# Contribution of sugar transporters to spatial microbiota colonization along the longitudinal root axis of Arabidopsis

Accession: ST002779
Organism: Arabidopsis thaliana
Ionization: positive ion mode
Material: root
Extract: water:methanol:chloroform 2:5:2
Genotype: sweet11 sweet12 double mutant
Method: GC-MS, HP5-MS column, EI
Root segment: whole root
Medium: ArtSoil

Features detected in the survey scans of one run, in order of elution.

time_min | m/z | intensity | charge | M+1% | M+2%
11.61 | 66.9 | 1.9e3 | - | - | -
11.62 | 326.9 | 1.6e3 | 1 | 37 | -
11.62 | 264.9 | 1.6e3 | - | - | -
11.62 | 281.0 | 8.1e3 | 1 | 31 | 22
11.62 | 267.0 | 5.8e3 | - | - | -
11.62 | 267.9 | 1.9e3 | - | - | -
11.62 | 279.1 | 1.7e3 | - | - | -
11.63 | 341.0 | 1.4e4 | 1 | 31 | 23
11.63 | 355.1 | 1.2e4 | 1 | 39 | 24
11.63 | 325.0 | 5.1e3 | 1 | 34 | -
11.63 | 205.0 | 2.3e3 | - | - | -
11.63 | 429.0 | 2.1e3 | 1 | 36 | 25
11.63 | 219.1 | 4.1e3 | - | - | -
11.65 | 83.1 | 3.7e3 | - | - | -
11.66 | 159.0 | 1.9e3 | - | - | -
11.66 | 215.1 | 1.9e3 | - | - | -
11.69 | 362.1 | 2.6e3 | - | - | -
11.69 | 220.0 | 4.2e3 | - | - | -
11.69 | 292.1 | 7.9e3 | 1 | 31 | 15
11.69 | 205.1 | 4.6e3 | - | - | -
11.70 | 102.0 | 2.2e3 | - | - | -
11.70 | 204.0 | 3.2e3 | - | - | -
11.73 | 383.1 | 4.3e3 | 1 | 29 | -
11.73 | 83.1 | 3.2e3 | - | - | -
11.73 | 169.1 | 3.6e3 | - | - | -
11.74 | 201.0 | 1.6e3 | - | - | -
11.75 | 129.0 | 4.5e3 | - | - | -
11.75 | 155.0 | 2.5e3 | - | - | -
11.75 | 247.0 | 1.8e3 | - | - | -
11.75 | 186.0 | 1.5e3 | - | - | -
11.76 | 257.0 | 2.7e3 | - | - | -
11.76 | 198.0 | 2.1e3 | - | - | -
11.78 | 110.0 | 6.5e3 | - | - | -
11.79 | 70.1 | 5.6e3 | - | - | -
11.79 | 224.0 | 4.0e3 | 1 | 27 | 9
11.79 | 259.0 | 1.5e3 | 1 | 19 | -
11.79 | 299.1 | 2.0e3 | 1 | 25 | 22
11.80 | 184.0 | 1.1e4 | - | - | -
11.80 | 116.0 | 2.7e3 | - | - | -
11.80 | 65.0 | 1.6e3 | - | - | -
11.80 | 104.0 | 3.8e3 | - | - | -
11.80 | 205.0 | 1.5e3 | - | - | -
11.80 | 84.1 | 8.4e3 | - | - | -
11.80 | 91.0 | 7.8e3 | - | - | -
11.80 | 132.0 | 7.4e3 | - | - | -
11.80 | 146.1 | 7.0e3 | - | - | -
11.80 | 106.0 | 2.5e3 | - | - | -
11.80 | 114.0 | 2.0e3 | - | - | -
11.81 | 250.1 | 8.5e3 | 1 | 23 | 11
11.81 | 105.0 | 6.6e3 | - | - | -
11.81 | 118.0 | 4.0e3 | - | - | -
11.81 | 102.0 | 3.6e3 | - | - | -
11.81 | 159.0 | 2.0e3 | - | - | -
11.81 | 144.0 | 2.0e3 | - | - | -
11.81 | 153.0 | 2.1e3 | - | - | -
11.82 | 83.1 | 2.0e3 | - | - | -
11.88 | 71.1 | 4.4e3 | - | - | -
11.88 | 85.1 | 3.5e3 | - | - | -
11.92 | 116.1 | 1.2e4 | - | - | -
11.92 | 244.0 | 2.4e3 | - | - | -
11.92 | 114.0 | 1.6e3 | - | - | -
11.93 | 100.0 | 4.2e3 | - | - | -
11.93 | 143.0 | 3.5e3 | - | - | -
11.93 | 141.1 | 2.9e3 | - | - | -
11.93 | 307.1 | 2.5e3 | - | - | -
11.93 | 186.0 | 2.1e3 | - | - | -
11.93 | 261.0 | 1.8e3 | - | - | -
11.93 | 117.0 | 8.6e3 | - | - | -
11.93 | 128.0 | 3.0e3 | - | - | -
11.93 | 144.0 | 2.0e3 | - | - | -
11.93 | 215.0 | 1.8e3 | - | - | -
11.93 | 145.0 | 1.6e3 | - | - | -
11.93 | 177.0 | 1.6e3 | - | - | -
11.93 | 205.1 | 7.0e3 | 1 | 21 | -
11.93 | 231.0 | 1.6e3 | - | - | -
11.94 | 306.1 | 7.6e3 | - | - | -
11.94 | 234.1 | 4.0e3 | - | - | -
11.95 | 218.0 | 2.9e3 | - | - | -
11.95 | 217.1 | 5.8e3 | - | - | -
11.98 | 221.0 | 3.3e3 | 1 | 22 | -
11.98 | 155.0 | 3.2e3 | - | - | -
11.99 | 228.1 | 2.7e3 | - | - | -
11.99 | 302.1 | 1.7e3 | - | - | -
11.99 | 227.1 | 9.2e3 | - | - | -
11.99 | 344.2 | 6.5e3 | 1 | 39 | 16
11.99 | 301.1 | 4.6e3 | - | - | -
11.99 | 154.0 | 3.4e3 | - | - | -
11.99 | 139.0 | 2.0e3 | - | - | -
11.99 | 253.0 | 1.5e3 | - | - | -
11.99 | 211.0 | 9.1e3 | 1 | 23 | 16
11.99 | 283.0 | 3.6e3 | - | - | -
11.99 | 363.1 | 1.7e3 | - | - | -
12.03 | 156.0 | 2.9e3 | - | - | -
12.03 | 157.0 | 2.4e3 | - | - | -
12.04 | 254.0 | 1.8e3 | - | - | -
12.04 | 327.0 | 3.4e3 | - | - | -
12.07 | 244.0 | 2.4e3 | - | - | -
12.07 | 295.1 | 2.6e3 | - | - | -
12.07 | 310.1 | 3.5e3 | 1 | 32 | 10
12.08 | 309.1 | 2.0e3 | - | - | -
12.08 | 217.1 | 6.0e3 | - | - | -
12.09 | 219.1 | 1.5e3 | - | - | -
12.13 | 159.0 | 3.1e3 | - | - | -
12.13 | 143.0 | 2.9e3 | - | - | -
12.13 | 144.0 | 2.0e3 | - | - | -
12.13 | 170.0 | 1.6e3 | - | - | -
12.13 | 142.1 | 1.2e4 | - | - | -
12.13 | 70.0 | 5.2e3 | - | - | -
12.13 | 102.0 | 3.1e3 | - | - | -
12.13 | 243.1 | 2.1e3 | - | - | -
12.17 | 186.0 | 2.1e3 | - | - | -
12.17 | 101.0 | 4.2e3 | - | - | -
12.18 | 258.1 | 1.2e4 | 1 | 24 | 13
12.18 | 140.0 | 7.7e3 | - | - | -
12.18 | 132.0 | 6.0e3 | - | - | -
12.18 | 115.0 | 5.8e3 | - | - | -
12.18 | 114.1 | 5.1e3 | - | - | -
12.18 | 113.0 | 4.3e3 | - | - | -
12.18 | 85.0 | 4.0e3 | - | - | -
12.18 | 214.0 | 3.1e3 | - | - | -
12.18 | 116.0 | 3.0e3 | - | - | -
12.18 | 112.0 | 2.4e3 | - | - | -
12.18 | 119.0 | 2.2e3 | - | - | -
12.18 | 83.0 | 2.2e3 | - | - | -
12.18 | 155.1 | 2.1e3 | - | - | -
12.18 | 89.0 | 2.0e3 | - | - | -
12.18 | 204.1 | 1.4e4 | 1 | 23 | 12
12.18 | 274.1 | 6.3e3 | 1 | 30 | 20
12.18 | 320.1 | 6.3e3 | 1 | 33 | 22
12.18 | 174.1 | 4.5e3 | - | - | -
12.18 | 202.1 | 4.1e3 | - | - | -
12.18 | 203.0 | 3.8e3 | - | - | -
12.18 | 150.0 | 3.5e3 | - | - | -
12.18 | 86.0 | 2.8e3 | - | - | -
12.18 | 172.1 | 2.6e3 | - | - | -
12.18 | 216.0 | 2.4e3 | - | - | -
12.18 | 99.0 | 2.3e3 | - | - | -
12.18 | 244.1 | 2.2e3 | - | - | -
12.18 | 190.0 | 1.6e3 | - | - | -
12.18 | 221.0 | 6.4e3 | 1 | 22 | -
12.18 | 145.0 | 1.7e3 | - | - | -
12.19 | 189.0 | 1.9e3 | - | - | -
12.19 | 141.0 | 1.5e3 | - | - | -
12.19 | 217.0 | 7.8e3 | - | - | -
12.22 | 188.0 | 2.5e3 | - | - | -
12.22 | 98.0 | 2.2e3 | - | - | -
12.22 | 267.1 | 9.2e3 | 1 | 27 | 11
12.22 | 193.0 | 4.9e3 | - | - | -
12.23 | 223.1 | 7.0e3 | 1 | 24 | -
12.23 | 282.0 | 3.0e3 | - | - | -
12.23 | 262.1 | 1.2e4 | - | - | -
12.23 | 263.1 | 4.1e3 | - | - | -
12.27 | 193.1 | 3.8e3 | - | - | -
12.27 | 107.9 | 1.8e3 | - | - | -
12.27 | 83.0 | 1.7e3 | - | - | -
12.28 | 96.0 | 4.4e3 | - | - | -
12.28 | 61.0 | 3.6e3 | - | - | -
12.28 | 266.1 | 1.9e3 | - | - | -
12.28 | 138.1 | 1.6e3 | - | - | -
12.32 | 180.0 | 1.9e3 | - | - | -
12.33 | 116.0 | 3.1e3 | - | - | -
12.33 | 303.2 | 8.8e3 | 1 | 34 | 29
12.33 | 217.1 | 6.9e3 | - | - | -
12.33 | 172.1 | 5.1e3 | - | - | -
12.33 | 213.1 | 4.2e3 | - | - | -
12.33 | 141.0 | 3.7e3 | - | - | -
12.33 | 202.0 | 2.9e3 | - | - | -
12.33 | 215.1 | 2.4e3 | - | - | -
12.33 | 420.2 | 2.1e3 | - | - | -
12.33 | 214.1 | 2.1e3 | - | - | -
12.33 | 203.0 | 1.7e3 | - | - | -
12.33 | 330.1 | 1.6e3 | - | - | -
12.33 | 405.1 | 1.6e3 | - | - | -
12.34 | 231.1 | 9.7e3 | 1 | 24 | 10
12.34 | 218.1 | 7.3e3 | 1 | 24 | 20
12.34 | 100.0 | 5.7e3 | - | - | -
12.34 | 114.0 | 4.3e3 | - | - | -
12.34 | 243.0 | 1.8e3 | - | - | -
12.34 | 205.0 | 1.9e3 | - | - | -
12.34 | 204.1 | 6.1e3 | - | - | -
12.34 | 333.1 | 2.0e3 | 1 | 37 | 29
12.34 | 176.0 | 1.6e3 | - | - | -
12.35 | 86.0 | 2.6e3 | - | - | -
12.35 | 174.1 | 1.5e4 | - | - | -
12.35 | 175.1 | 3.7e3 | - | - | -
12.35 | 197.0 | 2.4e3 | - | - | -
12.35 | 286.1 | 1.8e3 | - | - | -
12.36 | 377.1 | 5.3e3 | - | - | -
12.36 | 221.0 | 2.7e3 | - | - | -
12.37 | 397.2 | 7.3e3 | 1 | 27 | 18
12.37 | 355.0 | 2.1e3 | - | - | -
12.38 | 246.0 | 1.5e3 | - | - | -
12.38 | 226.1 | 4.0e3 | 1 | 27 | -
12.38 | 117.0 | 1.2e4 | - | - | -
12.38 | 132.0 | 5.7e3 | - | - | -
12.38 | 129.0 | 5.6e3 | - | - | -
12.38 | 145.1 | 3.4e3 | - | - | -
12.39 | 257.2 | 1.3e4 | 1 | 25 | 10
12.41 | 211.0 | 2.6e3 | - | - | -
12.41 | 283.0 | 2.1e3 | - | - | -
12.43 | 66.9 | 1.9e3 | - | - | -
12.44 | 214.1 | 3.1e3 | 1 | 23 | -
12.45 | 323.1 | 1.6e3 | 1 | 33 | -
12.47 | 341.0 | 4.3e3 | 1 | 32 | -
12.47 | 591.3 | 2.5e3 | - | - | -
12.47 | 295.1 | 2.2e3 | 1 | 31 | 21
12.47 | 429.0 | 1.8e3 | 1 | 35 | -
12.47 | 327.0 | 3.7e3 | 1 | 36 | -
12.47 | 326.0 | 3.3e3 | - | - | -
12.47 | 398.9 | 1.6e3 | - | - | -
12.47 | 592.2 | 1.6e3 | - | - | -
12.48 | 271.0 | 2.6e3 | 1 | 26 | 16
12.49 | 283.0 | 2.6e3 | - | - | -
12.49 | 282.0 | 3.9e3 | - | - | -
12.49 | 384.9 | 1.8e3 | - | - | -
12.50 | 401.0 | 1.0e4 | 1 | 40 | 30
12.50 | 415.0 | 4.3e3 | 1 | 41 | 28
12.50 | 266.9 | 3.9e3 | 1 | 31 | 21
12.50 | 221.1 | 1.5e4 | 1 | 26 | 14
12.50 | 281.0 | 1.2e4 | - | - | -
12.50 | 245.1 | 8.4e3 | 1 | 23 | 17
12.51 | 231.1 | 3.7e3 | - | - | -
12.54 | 335.1 | 1.6e3 | 1 | 30 | -
12.55 | 217.1 | 4.1e3 | - | - | -
12.55 | 205.0 | 2.4e3 | 1 | 25 | -
12.55 | 243.1 | 2.6e3 | - | - | -
12.57 | 211.0 | 1.5e3 | 1 | 21 | 19
12.63 | 307.1 | 3.0e3 | - | - | -
12.63 | 275.1 | 2.1e3 | 1 | 31 | -
12.64 | 217.1 | 9.3e3 | - | - | -
12.64 | 245.0 | 5.4e3 | - | - | -
12.66 | 171.0 | 1.5e3 | - | - | -
12.66 | 229.0 | 1.7e3 | - | - | -
12.67 | 348.2 | 6.5e3 | 1 | 35 | 20
12.67 | 114.0 | 5.9e3 | - | - | -
12.67 | 102.0 | 3.2e3 | - | - | -
12.67 | 191.0 | 3.2e3 | - | - | -
12.67 | 244.1 | 3.0e3 | - | - | -
12.67 | 84.0 | 2.8e3 | - | - | -
12.67 | 363.0 | 1.7e3 | 1 | 31 | -
12.67 | 133.0 | 1.4e4 | - | - | -
12.67 | 258.1 | 1.4e4 | 1 | 30 | 13
12.67 | 159.0 | 1.2e4 | - | - | -
12.67 | 189.1 | 1.1e4 | - | - | -
12.67 | 115.0 | 8.7e3 | - | - | -
12.67 | 190.1 | 8.3e3 | - | - | -
12.67 | 333.1 | 7.6e3 | 1 | 31 | 23
12.67 | 215.1 | 7.5e3 | - | - | -
12.67 | 118.0 | 6.5e3 | - | - | -
12.67 | 243.1 | 6.3e3 | - | - | -
12.67 | 204.1 | 5.8e3 | - | - | -
12.67 | 216.1 | 5.1e3 | - | - | -
12.67 | 128.0 | 4.9e3 | - | - | -
12.67 | 172.0 | 4.7e3 | - | - | -
12.67 | 203.1 | 4.6e3 | - | - | -
12.67 | 129.0 | 3.8e3 | - | - | -
12.67 | 144.0 | 3.6e3 | - | - | -
12.67 | 101.0 | 3.6e3 | - | - | -
12.67 | 169.0 | 3.5e3 | - | - | -
12.67 | 214.1 | 3.2e3 | - | - | -
12.67 | 160.0 | 3.0e3 | - | - | -
12.67 | 174.0 | 2.9e3 | - | - | -
12.67 | 61.0 | 2.8e3 | - | - | -
12.67 | 125.0 | 2.3e3 | - | - | -
12.67 | 173.0 | 1.7e3 | - | - | -
12.67 | 154.0 | 1.7e3 | - | - | -
12.67 | 140.0 | 1.6e3 | - | - | -
12.67 | 157.0 | 1.5e3 | - | - | -
12.67 | 213.1 | 9.8e3 | - | - | -
12.67 | 316.1 | 3.8e3 | 1 | 33 | 16
12.67 | 305.1 | 3.0e3 | - | - | -
12.67 | 205.0 | 2.2e3 | - | - | -
12.67 | 242.0 | 2.1e3 | - | - | -
12.67 | 98.0 | 2.0e3 | - | - | -
12.67 | 408.2 | 1.9e3 | 1 | 40 | 26
12.67 | 99.0 | 1.9e3 | - | - | -
12.68 | 103.0 | 9.0e3 | - | - | -
12.68 | 307.1 | 3.4e3 | - | - | -
12.68 | 246.1 | 2.5e3 | - | - | -
12.68 | 336.1 | 1.6e3 | 1 | 30 | -
12.68 | 271.0 | 4.3e3 | - | - | -
12.69 | 451.0 | 2.0e3 | 1 | 41 | -
12.71 | 221.0 | 4.0e3 | - | - | -
12.75 | 174.0 | 3.7e3 | - | - | -
12.78 | 231.0 | 1.8e3 | - | - | -
12.79 | 197.1 | 2.2e3 | - | - | -
12.82 | 307.1 | 1.1e4 | 1 | 32 | 17
12.82 | 233.1 | 1.7e3 | - | - | -
12.82 | 217.1 | 1.5e4 | 1 | 24 | 14
12.82 | 189.0 | 4.5e3 | - | - | -
12.82 | 205.0 | 3.1e3 | - | - | -
12.82 | 187.0 | 1.8e3 | - | - | -
12.83 | 277.1 | 2.5e3 | - | - | -
12.83 | 169.0 | 1.9e3 | - | - | -
12.83 | 303.1 | 1.6e3 | - | - | -
12.84 | 204.1 | 3.5e3 | - | - | -
12.86 | 157.1 | 1.1e4 | - | - | -
12.86 | 84.0 | 1.1e4 | - | - | -
12.86 | 74.1 | 1.1e4 | - | - | -
12.86 | 113.0 | 2.6e3 | - | - | -
12.86 | 90.1 | 9.7e3 | - | - | -
12.86 | 83.1 | 9.7e3 | - | - | -
12.86 | 229.1 | 8.7e3 | - | - | -
12.86 | 158.1 | 8.2e3 | - | - | -
12.86 | 275.1 | 5.4e3 | 1 | 26 | -
12.86 | 230.1 | 4.5e3 | - | - | -
12.86 | 139.0 | 4.1e3 | - | - | -
12.86 | 160.0 | 3.7e3 | - | - | -
12.86 | 115.0 | 3.7e3 | - | - | -
12.86 | 172.1 | 3.7e3 | - | - | -
12.86 | 257.0 | 2.8e3 | - | - | -
12.86 | 140.0 | 2.8e3 | - | - | -
12.86 | 142.0 | 2.6e3 | - | - | -
12.86 | 185.0 | 2.6e3 | - | - | -
12.86 | 144.0 | 2.4e3 | - | - | -
12.86 | 159.0 | 1.8e3 | - | - | -
12.86 | 290.1 | 1.7e3 | 1 | 32 | -
12.86 | 145.0 | 3.4e3 | - | - | -
12.86 | 258.1 | 2.9e3 | - | - | -
12.86 | 243.1 | 2.2e3 | - | - | -
12.86 | 186.0 | 2.0e3 | - | - | -
12.87 | 220.0 | 1.8e3 | - | - | -
12.89 | 255.0 | 1.9e3 | - | - | -
12.90 | 166.0 | 3.9e3 | - | - | -
12.90 | 98.0 | 3.1e3 | - | - | -
12.90 | 181.0 | 2.6e3 | - | - | -
12.90 | 128.0 | 1.4e4 | - | - | -
12.90 | 85.0 | 7.5e3 | - | - | -
12.90 | 109.1 | 4.6e3 | - | - | -
12.90 | 211.0 | 2.8e3 | - | - | -
12.90 | 316.1 | 2.2e3 | - | - | -
12.90 | 169.0 | 2.0e3 | - | - | -
12.90 | 224.0 | 1.9e3 | - | - | -
12.90 | 114.0 | 1.8e3 | - | - | -
12.90 | 116.1 | 1.2e4 | - | - | -
12.90 | 232.1 | 5.3e3 | - | - | -
12.90 | 183.0 | 3.4e3 | - | - | -
12.90 | 216.1 | 2.9e3 | - | - | -
12.90 | 188.0 | 2.6e3 | - | - | -
12.90 | 233.1 | 1.8e3 | - | - | -
12.90 | 301.1 | 1.7e3 | - | - | -
12.91 | 203.0 | 1.9e3 | - | - | -
12.91 | 273.1 | 2.5e3 | - | - | -
12.91 | 292.2 | 1.2e4 | 1 | 28 | 9
12.91 | 145.0 | 3.3e3 | - | - | -
12.91 | 165.0 | 2.5e3 | - | - | -
12.92 | 129.0 | 1.0e4 | - | - | -
12.92 | 221.1 | 6.8e3 | 1 | 23 | 12
12.92 | 306.1 | 4.2e3 | 1 | 34 | 21
12.92 | 288.1 | 2.9e3 | 1 | 31 | -
12.92 | 272.0 | 1.8e3 | - | - | -
12.92 | 245.0 | 1.6e3 | - | - | -
12.92 | 259.0 | 1.6e3 | - | - | -
12.92 | 261.1 | 2.4e3 | - | - | -
12.92 | 89.0 | 2.2e3 | - | - | -
12.92 | 171.0 | 2.2e3 | - | - | -
12.92 | 244.1 | 1.8e3 | - | - | -
12.92 | 243.0 | 1.5e3 | - | - | -
12.92 | 275.1 | 9.1e3 | 1 | 25 | -
12.95 | 81.0 | 2.4e3 | - | - | -
12.95 | 95.0 | 2.2e3 | - | - | -
12.96 | 82.1 | 2.4e3 | - | - | -
12.96 | 160.0 | 7.7e3 | - | - | -
12.96 | 137.1 | 3.0e3 | - | - | -
12.96 | 179.1 | 2.6e3 | - | - | -
12.96 | 180.1 | 2.1e3 | - | - | -
12.96 | 111.1 | 2.1e3 | - | - | -
12.96 | 151.0 | 1.8e3 | - | - | -
12.96 | 99.1 | 4.4e3 | - | - | -
12.96 | 123.1 | 3.8e3 | - | - | -
12.96 | 231.1 | 3.7e3 | - | - | -
12.96 | 227.0 | 2.6e3 | - | - | -
12.96 | 96.0 | 2.6e3 | - | - | -
12.96 | 66.9 | 2.4e3 | - | - | -
12.96 | 138.1 | 2.0e3 | - | - | -
12.96 | 190.0 | 1.6e3 | - | - | -
12.96 | 125.0 | 1.6e3 | - | - | -
12.96 | 114.0 | 1.5e3 | - | - | -
12.97 | 230.1 | 7.1e3 | - | - | -
12.97 | 102.0 | 6.9e3 | - | - | -
12.97 | 157.1 | 5.1e3 | - | - | -
12.97 | 189.0 | 4.9e3 | - | - | -
12.97 | 321.1 | 4.7e3 | 1 | 29 | 16
12.97 | 259.0 | 4.0e3 | - | - | -
12.97 | 144.1 | 2.8e3 | - | - | -
12.97 | 161.0 | 2.1e3 | - | - | -
12.97 | 162.0 | 1.9e3 | - | - | -
12.97 | 154.0 | 1.7e3 | - | - | -
12.97 | 88.0 | 1.6e3 | - | - | -
12.97 | 305.0 | 1.5e3 | - | - | -
12.97 | 362.2 | 7.2e3 | 1 | 35 | 17
12.97 | 128.0 | 5.8e3 | - | - | -
12.97 | 258.1 | 3.7e3 | - | - | -
12.97 | 245.1 | 2.7e3 | - | - | -
12.97 | 158.0 | 2.0e3 | - | - | -
12.97 | 142.1 | 1.9e3 | - | - | -
12.97 | 257.1 | 2.6e3 | - | - | -
12.98 | 232.1 | 2.8e3 | - | - | -
12.98 | 204.0 | 2.8e3 | - | - | -
12.99 | 255.0 | 3.8e3 | 1 | 30 | -
